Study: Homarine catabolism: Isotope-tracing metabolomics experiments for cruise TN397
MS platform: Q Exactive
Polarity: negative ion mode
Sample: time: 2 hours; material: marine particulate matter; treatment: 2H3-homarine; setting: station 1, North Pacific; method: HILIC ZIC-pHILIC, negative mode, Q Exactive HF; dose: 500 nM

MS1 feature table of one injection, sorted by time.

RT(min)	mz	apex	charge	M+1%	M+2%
1.00	72.008	1.8e5	-	-	-
1.00	139.050	1.6e5	-	-	-
1.00	94.004	1.6e5	-	-	-
1.00	164.046	1.5e5	-	-	-
1.00	100.003	1.5e5	-	-	-
1.00	126.030	1.5e5	-	-	-
1.00	165.077	1.4e5	-	-	-
1.00	101.034	1.4e5	-	-	-
1.00	117.019	1.3e5	-	-	-
1.00	110.024	1.2e5	-	-	-
1.00	85.040	1.2e5	-	-	-
1.00	193.073	1.2e5	-	-	-
1.00	179.057	1.2e5	-	-	-
1.00	96.019	1.2e5	-	-	-
1.00	188.057	1.1e5	-	-	-
1.00	80.024	1.1e5	-	-	-
1.00	129.030	1.0e5	-	-	-
1.00	151.050	1.0e5	-	-	-
1.00	165.041	9.4e4	-	-	-
1.00	191.057	9.3e4	-	-	-
1.00	149.054	7.7e4	-	-	-
1.00	139.062	7.2e4	-	-	-
1.00	123.030	7.0e4	-	-	-
1.00	137.054	6.3e4	-	-	-
1.00	178.073	6.3e4	-	-	-
1.00	205.073	6.2e4	-	-	-
1.00	164.057	5.9e4	-	-	-
1.00	114.935	5.2e4	-	-	-
1.00	176.046	5.0e4	-	-	-
1.00	82.048	5.0e4	-	-	-
1.00	473.283	4.3e4	-	-	-
1.01	213.074	1.0e5	-	-	-
1.06	105.982	4.1e4	-	-	-
1.07	132.039	5.9e4	-	-	-
1.07	172.070	5.0e4	-	-	-
1.12	117.019	7.9e4	-	-	-
1.12	93.028	7.4e4	-	-	-
1.12	148.070	6.8e4	-	-	-
1.12	189.089	6.0e4	-	-	-
1.12	237.089	5.6e4	-	-	-
